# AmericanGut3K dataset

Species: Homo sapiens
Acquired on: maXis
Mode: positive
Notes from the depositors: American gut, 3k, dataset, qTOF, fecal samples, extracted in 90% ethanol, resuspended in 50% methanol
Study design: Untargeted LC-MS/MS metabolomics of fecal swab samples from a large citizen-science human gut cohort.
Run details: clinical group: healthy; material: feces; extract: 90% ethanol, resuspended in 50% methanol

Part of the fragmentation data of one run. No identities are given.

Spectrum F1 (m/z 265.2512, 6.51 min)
strong (>30%): 247.2423 265.2500
medium (5-30%): 81.0703 83.0869 93.0656 95.0864 97.1021 109.0994 111.0801 121.1073 122.1034 125.0921 135.1153 137.1292 149.1285 153.1307 155.1243 163.1467 166.0381 177.1656 181.1936 247.2140

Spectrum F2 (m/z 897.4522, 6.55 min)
strong (>30%): 895.4710 897.4511
medium (5-30%): 173.1297 185.1318 477.2918 535.3401 537.3101 597.3425 657.3622 775.4172 777.3976 778.3993 779.4173 835.4449 836.4486 837.4212 838.4133 839.4313 893.4856 893.5692 894.5797 894.6099

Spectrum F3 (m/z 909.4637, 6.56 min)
strong (>30%): 115.0708 173.1289 177.1085 197.1316 198.1332 213.1660 225.2065 229.1375 283.2605 305.2420 444.3063 467.2990 489.2918 609.3337 669.3689 729.3707 789.3995 809.5632 810.5930 849.4208 850.4341 907.5541

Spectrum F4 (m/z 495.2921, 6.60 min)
strong (>30%): 435.2753 495.2895
medium (5-30%): 84.0868 85.1012 87.0475 112.0158 117.0901 161.1291 163.1493 186.1156 315.2413 316.2584 317.2257 328.1993 354.0670 375.2506 376.2534 423.2942 436.2718 437.2519 476.3603 493.3031

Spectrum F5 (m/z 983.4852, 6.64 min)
strong (>30%): 981.5128 983.4909
medium (5-30%): 119.0839 133.0971 169.0998 171.1135 188.1567 623.3648 681.3817 684.3763 741.4119 743.3960 802.4271 863.4520 864.4327 921.4609 923.4674 979.4837 979.6081 980.9958 981.4296 981.6298

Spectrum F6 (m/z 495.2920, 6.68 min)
strong (>30%): 495.2950
medium (5-30%): 315.2318 375.2527 376.2529 434.3028 435.2725 493.2725
weak (<5%): 122.0679 203.1124 227.1944 232.1392 233.2260 241.1839 273.2519 316.2251 373.2202 373.2607 433.2927 439.1971 441.2206 488.2969 488.8149

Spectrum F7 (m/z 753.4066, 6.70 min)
strong (>30%): 750.4669 753.4058
medium (5-30%): 133.0846 145.1009 188.1032 325.2737 453.2956 457.3416 512.3390 513.3147 571.3540 573.3380 633.3760 634.3768 637.3776 691.3917 693.3990 694.3831 749.4758 751.3304 751.4567 751.4845

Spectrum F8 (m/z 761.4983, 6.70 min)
strong (>30%): 761.5046
medium (5-30%): 133.0799 133.0986 159.1168 247.2038 465.3082 645.3474 757.4005 757.5487 758.5573
weak (<5%): 99.0785 119.1585 131.0911 145.1019 190.1189 233.1569 503.3381 560.0538 624.3932 643.3439 675.4146 737.1683

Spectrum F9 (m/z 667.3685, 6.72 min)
strong (>30%): 667.3680
medium (5-30%): 133.0857 227.1980 307.2629 325.2719 367.2675 427.2798 487.3062 547.3233 607.3497 664.4695 665.3942
weak (<5%): 90.0625 145.1024 187.1523 199.1325 265.0319 379.1892 485.3301 488.3036 548.3293 633.4732

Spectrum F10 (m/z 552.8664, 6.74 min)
strong (>30%): 133.0850 227.2016 255.2296
medium (5-30%): 85.0990 89.0581 123.1125 161.1415 177.1102 228.2005 231.2063 239.8106 242.2771 257.2238 330.2342 371.2640 373.2451 491.2987 493.2785 523.2693 550.0010 551.2681 551.3244

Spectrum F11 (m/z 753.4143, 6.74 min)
strong (>30%): 751.4228 753.4057
medium (5-30%): 133.0847 146.0966 175.1505 325.2720 393.2795 513.3187 573.3345 633.3679 691.4048 692.4027 693.3802 694.3760 694.4167 695.3918 749.4684 750.4666 751.5036
weak (<5%): 453.2924 574.3434 653.7430

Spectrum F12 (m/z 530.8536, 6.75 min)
strong (>30%): 255.2286
medium (5-30%): 89.0585 131.0690 133.0818 147.1128 177.1073 199.1236 256.2403 337.2337 522.3431 523.3552 528.3074 529.3032 529.3381
weak (<5%): 99.0796 102.0665 117.0940 239.0296 244.8181 352.3432 500.3418

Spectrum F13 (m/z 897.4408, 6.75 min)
strong (>30%): 895.4750 897.4481
medium (5-30%): 89.0571 159.1107 173.1300 177.1101 227.2012 291.2364 477.2974 537.3239 598.3358 657.3600 715.3934 717.3899 718.3786 777.3900 835.4353 837.4324 839.4410 893.5630 895.5948
weak (<5%): 836.4763

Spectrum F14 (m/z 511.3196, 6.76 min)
strong (>30%): 255.2304 511.3181
medium (5-30%): 95.0863 133.0841 227.1990 228.2052 256.2341 257.2377 508.3075 509.3083
weak (<5%): 81.0718 109.1061 139.8488 155.0974 177.1091 200.1224 212.2117 256.2019 293.7002 491.2411 500.8311 509.2585

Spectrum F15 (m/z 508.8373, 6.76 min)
strong (>30%): 227.1984 255.2314
medium (5-30%): 80.0536 89.0597 111.1154 133.0854 158.1015 175.1489 177.1061 211.2048 256.2335 395.2381 447.2103 507.2915
weak (<5%): 179.1143 214.0496 229.2178 271.1246 298.1621 384.7450 421.2737 447.2708

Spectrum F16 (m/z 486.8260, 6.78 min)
strong (>30%): 255.2306
medium (5-30%): 89.0587 177.1604 211.2040 256.2328 371.2373 373.2088 375.2092 387.3138 478.3185 485.2806
weak (<5%): 144.0761 189.1121 221.1382 248.1676 315.7221 337.2283 415.2623 478.8167

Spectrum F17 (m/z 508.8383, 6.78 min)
strong (>30%): 227.1982 255.2316
medium (5-30%): 95.0829 133.0880 135.1167 199.1447 221.1410 228.2083 232.1260 256.2328 315.2896 331.2659 387.2506 447.2766 500.8257 506.2943 507.2924 508.8350
weak (<5%): 98.9872 175.1458 225.1888 500.3314

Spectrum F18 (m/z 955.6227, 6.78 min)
strong (>30%): 955.6228
medium (5-30%): 255.2295 256.2330 951.6635 952.6721
weak (<5%): 171.1462 177.1092 257.2400 283.2766 299.2454 321.2747 359.7832 377.2744 661.1920 826.9366 833.4611 876.5903 906.2229 951.4792 951.5585 953.5005 953.7684

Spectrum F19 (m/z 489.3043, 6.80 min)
strong (>30%): 255.2308 487.3570 489.3012
medium (5-30%): 133.0828 256.2353 293.2076
weak (<5%): 89.0562 95.0880 227.2013 293.2433 373.1978 413.2844

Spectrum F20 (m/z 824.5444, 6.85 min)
strong (>30%): 824.5441
medium (5-30%): 255.2302
weak (<5%): 256.2334 257.2395 595.3281 596.3376 820.5919 821.5986

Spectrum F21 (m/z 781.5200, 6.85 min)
strong (>30%): 779.5151
medium (5-30%): 781.5212

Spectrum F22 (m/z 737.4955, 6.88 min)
strong (>30%): 735.4874
medium (5-30%): 737.4957

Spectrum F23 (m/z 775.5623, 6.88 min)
strong (>30%): 255.2306
medium (5-30%): 89.0586 133.0841 256.2341 775.5641
weak (<5%): 757.5366

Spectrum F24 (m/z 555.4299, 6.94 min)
strong (>30%): 255.2310
medium (5-30%): 256.2346 537.3979 538.4028 555.4284

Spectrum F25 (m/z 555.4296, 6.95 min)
strong (>30%): 255.2308
medium (5-30%): 256.2343 537.4003 555.4279
weak (<5%): 89.0583 538.4007

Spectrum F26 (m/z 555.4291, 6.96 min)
strong (>30%): 255.2307
medium (5-30%): 256.2338 537.4002
weak (<5%): 538.3993

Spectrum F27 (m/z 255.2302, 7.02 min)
strong (>30%): 255.2294
medium (5-30%): 81.0691 85.0986 135.1161
weak (<5%): 90.9494 175.9717 192.1139

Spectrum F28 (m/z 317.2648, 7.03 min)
strong (>30%): 255.2296 256.2321
medium (5-30%): 83.0852 95.0844 120.0796 141.1622 182.1982 198.9055 254.0141 297.1634
weak (<5%): 260.9145

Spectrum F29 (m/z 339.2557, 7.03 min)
strong (>30%): 339.2533
medium (5-30%): 103.0408 137.0935 168.0859 171.1323 196.0211 242.8061 337.2431

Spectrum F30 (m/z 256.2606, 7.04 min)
strong (>30%): 256.2616
medium (5-30%): 77.9937 97.0985 139.0752 212.1555 214.2486 230.0134
